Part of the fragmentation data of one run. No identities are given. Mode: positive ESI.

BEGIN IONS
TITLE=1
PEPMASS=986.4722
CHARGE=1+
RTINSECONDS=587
86.0971 22
125.0002 13
184.0737 100
185.0772 7
986.4809 11
END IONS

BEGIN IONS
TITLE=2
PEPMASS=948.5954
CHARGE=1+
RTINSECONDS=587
86.0972 19
125.0002 11
184.0737 100
185.0771 4
890.5452 21
891.5479 8
END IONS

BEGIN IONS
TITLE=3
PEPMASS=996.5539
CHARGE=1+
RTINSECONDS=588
86.0971 20
91.9305 5
125.0002 13
184.0737 100
185.0771 5
996.5587 12
END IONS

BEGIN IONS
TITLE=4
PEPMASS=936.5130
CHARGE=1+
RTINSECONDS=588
86.0971 23
91.9278 3
91.9341 4
125.0002 10
184.0738 100
185.0769 5
936.5107 12
END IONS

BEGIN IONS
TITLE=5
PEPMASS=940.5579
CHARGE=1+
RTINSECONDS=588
71.0736 3
86.0972 25
125.0003 11
146.9817 3
184.0737 100
185.0769 4
940.5536 10
END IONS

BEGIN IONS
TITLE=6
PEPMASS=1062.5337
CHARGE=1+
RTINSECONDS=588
86.0971 23
125.0004 14
184.0738 100
1062.5334 25
END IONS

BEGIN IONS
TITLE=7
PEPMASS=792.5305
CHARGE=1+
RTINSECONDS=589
60.0817 4
86.0971 25
125.0002 13
184.0737 100
185.0772 3
792.5302 21
END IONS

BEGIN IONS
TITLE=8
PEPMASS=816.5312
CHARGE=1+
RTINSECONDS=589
60.0816 5
86.0972 25
125.0002 13
184.0738 100
185.0773 5
816.5317 18
END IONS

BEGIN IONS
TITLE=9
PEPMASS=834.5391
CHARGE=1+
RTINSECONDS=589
86.0971 22
91.9287 7
125.0002 12
184.0737 100
185.0766 5
615.4978 9
834.5318 10
END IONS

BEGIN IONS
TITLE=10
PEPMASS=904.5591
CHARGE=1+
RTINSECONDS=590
86.0971 18
125.0002 10
184.0737 100
185.0776 3
904.5624 15
END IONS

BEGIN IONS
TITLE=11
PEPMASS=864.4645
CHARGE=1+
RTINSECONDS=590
60.0816 4
86.0971 23
125.0001 12
184.0737 100
185.0773 7
864.4649 10
END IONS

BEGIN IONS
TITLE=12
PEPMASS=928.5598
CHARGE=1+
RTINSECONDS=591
86.0971 29
91.9306 12
125.0002 12
146.9815 4
184.0737 100
185.0772 5
671.5159 9
672.5214 4
928.5529 14
END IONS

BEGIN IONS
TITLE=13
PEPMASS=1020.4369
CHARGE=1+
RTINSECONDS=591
86.0971 28
125.0002 12
184.0737 100
185.0768 6
198.0894 5
1020.4380 21
END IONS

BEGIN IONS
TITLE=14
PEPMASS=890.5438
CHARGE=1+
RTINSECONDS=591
86.0971 19
125.0002 11
184.0736 100
185.0772 3
890.5447 15
END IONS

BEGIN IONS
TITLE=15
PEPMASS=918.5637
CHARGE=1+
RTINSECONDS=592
86.0971 19
125.0001 12
184.0736 100
185.0770 6
918.5746 5
END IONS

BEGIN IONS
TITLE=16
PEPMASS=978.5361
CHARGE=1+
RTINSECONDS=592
86.0971 27
125.0001 14
184.0737 100
185.0770 6
198.0895 3
978.5389 15
END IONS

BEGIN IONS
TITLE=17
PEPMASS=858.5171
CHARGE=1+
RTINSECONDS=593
60.0816 4
86.0971 23
125.0002 11
184.0737 100
185.0773 4
198.0889 3
858.5177 17
END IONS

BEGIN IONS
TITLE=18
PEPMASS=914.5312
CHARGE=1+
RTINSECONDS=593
71.0736 4
86.0971 34
125.0002 14
146.9819 11
184.0737 100
185.0768 4
469.3219 7
469.3660 16
657.5062 20
658.5105 10
659.5083 3
855.4468 6
914.5327 26
END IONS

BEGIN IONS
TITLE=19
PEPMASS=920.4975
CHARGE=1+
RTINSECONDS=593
86.0971 22
125.0001 13
184.0736 100
185.0775 6
920.5035 6
END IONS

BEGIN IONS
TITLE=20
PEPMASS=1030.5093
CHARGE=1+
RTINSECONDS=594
86.0971 26
91.9306 11
104.1075 5
125.0002 11
184.0737 100
185.0769 4
1030.5135 24
END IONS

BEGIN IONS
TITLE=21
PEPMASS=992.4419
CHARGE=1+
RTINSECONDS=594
86.0970 22
125.0000 14
184.0736 100
185.0771 6
992.4401 12
END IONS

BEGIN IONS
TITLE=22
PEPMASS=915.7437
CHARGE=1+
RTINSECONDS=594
86.0972 22
91.9317 3
125.0001 10
184.0737 100
469.3750 57
470.3785 12
657.5110 4
658.5104 3
880.5856 4
END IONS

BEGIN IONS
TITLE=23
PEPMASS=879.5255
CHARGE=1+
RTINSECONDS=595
86.0971 27
125.0002 11
184.0737 100
185.0773 6
879.5253 16
END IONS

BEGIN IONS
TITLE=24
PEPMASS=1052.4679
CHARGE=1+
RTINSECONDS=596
86.0971 22
98.9850 4
125.0002 13
184.0737 100
185.0771 5
1052.4684 18
END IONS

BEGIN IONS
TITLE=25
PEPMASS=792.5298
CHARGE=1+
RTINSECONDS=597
60.0817 4
86.0971 25
125.0002 12
184.0736 100
185.0770 3
792.5308 21
END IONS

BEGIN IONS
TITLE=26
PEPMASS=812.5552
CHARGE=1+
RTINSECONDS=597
60.0817 4
86.0971 20
125.0001 10
184.0737 100
185.0769 3
812.5562 9
END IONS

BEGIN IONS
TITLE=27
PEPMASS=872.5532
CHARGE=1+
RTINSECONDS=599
86.0971 20
125.0002 11
184.0736 100
185.0771 3
872.5511 10
END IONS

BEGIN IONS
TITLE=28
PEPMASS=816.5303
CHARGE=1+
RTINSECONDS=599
60.0816 4
86.0971 25
125.0002 12
184.0736 100
185.0774 3
816.5304 20
END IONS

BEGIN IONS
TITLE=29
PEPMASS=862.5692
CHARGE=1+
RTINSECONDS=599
60.0816 4
86.0971 20
125.0001 11
184.0736 100
185.0772 4
END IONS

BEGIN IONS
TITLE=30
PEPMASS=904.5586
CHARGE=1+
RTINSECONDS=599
86.0971 20
125.0000 9
184.0736 100
185.0770 4
198.0896 4
904.5618 14
END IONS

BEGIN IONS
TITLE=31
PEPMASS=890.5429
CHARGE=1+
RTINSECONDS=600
86.0971 20
125.0001 11
184.0736 100
185.0772 3
890.5445 11
END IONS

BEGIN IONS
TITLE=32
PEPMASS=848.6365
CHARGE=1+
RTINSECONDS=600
60.0816 4
86.0971 20
125.0002 11
184.0737 100
185.0771 4
784.5854 3
END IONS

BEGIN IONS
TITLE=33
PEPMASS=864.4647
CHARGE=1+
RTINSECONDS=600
60.0816 4
86.0971 19
125.0002 13
184.0737 100
185.0771 7
END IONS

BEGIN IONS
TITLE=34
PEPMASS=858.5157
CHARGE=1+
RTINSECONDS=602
60.0816 4
86.0971 21
125.0001 11
184.0736 100
185.0770 4
413.2680 3
858.5120 8
END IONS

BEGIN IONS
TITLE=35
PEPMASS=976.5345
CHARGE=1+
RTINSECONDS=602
86.0971 26
125.0002 13
184.0736 100
185.0775 5
918.5486 3
976.5371 16
END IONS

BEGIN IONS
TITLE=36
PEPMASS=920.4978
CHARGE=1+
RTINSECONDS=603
86.0971 19
125.0001 11
184.0735 100
185.0771 6
END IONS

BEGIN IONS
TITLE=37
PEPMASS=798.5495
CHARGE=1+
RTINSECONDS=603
59.0613 5
60.0817 4
86.0972 17
125.0001 11
184.0737 100
185.0770 4
798.5536 7
END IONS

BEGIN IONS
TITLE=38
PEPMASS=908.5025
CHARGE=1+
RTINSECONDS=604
86.0972 21
104.1074 3
125.0001 10
184.0737 100
185.0775 6
469.3714 6
908.5101 9
END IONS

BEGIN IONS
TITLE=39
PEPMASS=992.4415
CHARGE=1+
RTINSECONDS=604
86.0971 23
125.0002 12
184.0737 100
185.0774 7
992.4454 15
END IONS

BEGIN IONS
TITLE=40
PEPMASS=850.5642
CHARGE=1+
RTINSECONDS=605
60.0817 3
86.0971 19
125.0002 10
184.0736 100
185.0771 10
850.5741 3
END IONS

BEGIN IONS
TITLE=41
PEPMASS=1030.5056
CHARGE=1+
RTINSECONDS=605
86.0971 24
98.9846 4
125.0002 13
184.0737 100
185.0774 7
1030.5092 22
END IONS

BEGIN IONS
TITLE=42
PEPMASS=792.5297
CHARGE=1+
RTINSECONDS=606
60.0817 4
86.0971 24
125.0002 10
184.0736 100
185.0780 3
792.5299 23
END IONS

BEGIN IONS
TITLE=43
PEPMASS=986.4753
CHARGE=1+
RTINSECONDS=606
86.0971 22
125.0001 13
184.0736 100
185.0772 5
986.4813 11
END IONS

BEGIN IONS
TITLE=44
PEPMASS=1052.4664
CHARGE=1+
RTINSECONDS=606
86.0971 23
91.9311 3
125.0002 14
184.0737 100
185.0776 5
1052.4689 22
END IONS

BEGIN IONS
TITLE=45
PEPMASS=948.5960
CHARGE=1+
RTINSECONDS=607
86.0971 17
125.0002 9
184.0737 100
185.0773 3
890.5449 22
891.5483 9
END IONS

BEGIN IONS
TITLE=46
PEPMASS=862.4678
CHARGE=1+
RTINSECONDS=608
60.0817 3
86.0971 21
125.0001 10
184.0736 100
185.0776 3
END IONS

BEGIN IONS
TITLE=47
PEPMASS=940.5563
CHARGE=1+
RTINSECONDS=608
71.0737 4
86.0971 30
91.9307 7
125.0000 11
146.9817 10
184.0737 100
185.0766 4
683.5292 4
685.5408 15
686.5396 3
881.4722 5
940.5607 19
END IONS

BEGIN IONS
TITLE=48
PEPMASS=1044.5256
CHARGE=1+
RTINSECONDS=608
86.0972 28
98.9845 3
125.0002 16
184.0737 100
185.0772 6
198.0890 7
986.4814 9
1044.5236 20
END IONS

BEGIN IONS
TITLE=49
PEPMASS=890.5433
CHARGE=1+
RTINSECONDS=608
86.0971 18
125.0001 11
184.0736 100
185.0771 4
890.5446 14
END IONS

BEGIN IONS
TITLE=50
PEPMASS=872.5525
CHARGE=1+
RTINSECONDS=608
86.0971 23
125.0002 10
184.0737 100
872.5475 12
END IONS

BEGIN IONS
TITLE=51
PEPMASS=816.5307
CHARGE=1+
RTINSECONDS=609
60.0815 4
86.0971 25
91.9302 4
125.0002 11
184.0737 100
185.0772 4
816.5313 12
END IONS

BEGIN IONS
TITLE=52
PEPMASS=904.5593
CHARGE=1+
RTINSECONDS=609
86.0971 26
125.0001 12
139.0161 5
184.0737 100
185.0770 5
198.0892 16
904.5642 13
END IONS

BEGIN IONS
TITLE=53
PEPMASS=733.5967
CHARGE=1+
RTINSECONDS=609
86.0971 13
125.0003 8
184.0737 100
675.5468 10
END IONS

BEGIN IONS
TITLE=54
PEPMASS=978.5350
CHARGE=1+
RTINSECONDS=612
86.0972 24
125.0002 12
184.0737 100
185.0775 7
198.0886 4
920.5831 5
978.5384 16
END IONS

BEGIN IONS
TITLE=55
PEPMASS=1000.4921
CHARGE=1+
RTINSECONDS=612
86.0971 24
125.0000 12
184.0737 100
185.0770 6
1000.4985 11
END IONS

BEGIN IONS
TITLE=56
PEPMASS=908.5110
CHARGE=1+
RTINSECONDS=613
86.0972 23
125.0002 11
184.0737 100
185.0774 7
198.0892 4
908.5118 8
END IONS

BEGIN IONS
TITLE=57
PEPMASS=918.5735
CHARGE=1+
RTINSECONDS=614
86.0971 17
125.0002 11
184.0736 100
185.0771 4
918.5803 12
END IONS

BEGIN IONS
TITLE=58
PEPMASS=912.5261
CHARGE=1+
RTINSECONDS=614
71.0737 4
86.0972 33
125.0003 12
146.9820 10
184.0737 100
185.0773 7
643.4900 4
657.5070 28
658.5135 8
853.4521 7
912.5284 32
END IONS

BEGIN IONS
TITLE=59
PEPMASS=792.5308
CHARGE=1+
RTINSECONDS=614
60.0817 5
86.0972 25
125.0002 13
184.0737 100
185.0773 4
792.5307 23
END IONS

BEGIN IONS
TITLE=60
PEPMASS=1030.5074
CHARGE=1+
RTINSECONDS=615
86.0971 24
125.0001 12
184.0736 100
185.0771 6
1030.5121 21
END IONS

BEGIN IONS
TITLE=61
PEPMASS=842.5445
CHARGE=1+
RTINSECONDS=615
86.0972 25
125.0004 14
184.0737 100
185.0768 7
842.5442 12
END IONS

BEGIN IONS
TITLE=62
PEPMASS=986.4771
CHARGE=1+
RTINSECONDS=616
86.0971 20
125.0002 12
184.0737 100
185.0771 5
986.4836 12
END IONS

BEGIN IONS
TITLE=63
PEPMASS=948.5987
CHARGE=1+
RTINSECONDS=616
86.0971 19
125.0001 10
184.0737 100
185.0772 5
890.5449 19
891.5488 8
END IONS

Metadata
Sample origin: Homo sapiens
MS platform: Q-Exactive
Preparation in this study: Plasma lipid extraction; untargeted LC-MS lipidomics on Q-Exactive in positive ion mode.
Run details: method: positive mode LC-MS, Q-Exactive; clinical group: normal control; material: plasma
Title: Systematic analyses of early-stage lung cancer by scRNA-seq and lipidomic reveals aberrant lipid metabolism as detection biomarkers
